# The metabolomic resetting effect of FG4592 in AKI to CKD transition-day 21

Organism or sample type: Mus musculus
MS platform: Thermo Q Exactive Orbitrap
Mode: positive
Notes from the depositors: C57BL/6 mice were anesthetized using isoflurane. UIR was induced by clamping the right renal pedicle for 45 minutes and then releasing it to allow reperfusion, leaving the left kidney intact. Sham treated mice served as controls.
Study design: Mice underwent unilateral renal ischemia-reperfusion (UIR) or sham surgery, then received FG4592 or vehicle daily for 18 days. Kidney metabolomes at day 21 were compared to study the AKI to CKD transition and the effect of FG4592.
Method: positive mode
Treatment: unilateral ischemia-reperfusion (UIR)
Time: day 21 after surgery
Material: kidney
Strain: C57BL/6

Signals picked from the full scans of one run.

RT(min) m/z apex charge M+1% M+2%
12.93 153.0 4.9e5 - - -
12.93 116.0 4.5e5 - - -
12.93 193.0 4.2e5 - - -
12.93 186.0 2.4e5 - - -
12.93 117.1 2.3e5 - - -
12.96 401.4 1.4e6 1 40 -
12.96 183.0 9.2e5 - - -
12.96 262.3 8.7e5 - - -
12.96 284.3 5.8e5 - - -
12.96 331.3 5.7e5 - - -
12.96 146.1 5.0e5 - - -
12.96 91.5 4.6e5 - - -
12.96 496.4 4.2e5 - - -
12.96 143.0 3.9e5 - - -
12.96 787.7 3.3e5 - - -
12.96 119.1 3.1e5 - - -
12.98 132.1 2.4e6 - - -
12.98 302.3 2.0e6 - - -
12.98 351.2 1.5e6 1 17 -
12.98 336.3 1.0e6 - - -
12.98 228.2 9.1e5 - - -
12.98 524.4 9.0e5 - - -
12.98 199.1 5.1e5 - - -
12.98 336.6 4.8e5 - - -
12.98 110.5 4.7e5 - - -
12.98 219.1 4.1e5 - - -
12.98 191.1 3.9e5 - - -
12.98 599.5 2.9e5 - - -
12.98 157.1 2.3e5 - - -
13.01 102.1 2.2e6 1 8 -
13.01 171.1 1.9e6 1 14 -
13.01 780.6 1.1e6 - - -
13.01 114.1 9.9e5 - - -
13.01 123.1 7.8e5 - - -
13.01 144.1 5.9e5 - - -
13.01 141.1 5.5e5 - - -
13.01 151.1 5.3e5 - - -
13.01 107.1 4.9e5 - - -
13.01 143.1 4.0e5 - - -
13.01 140.1 4.0e5 - - -
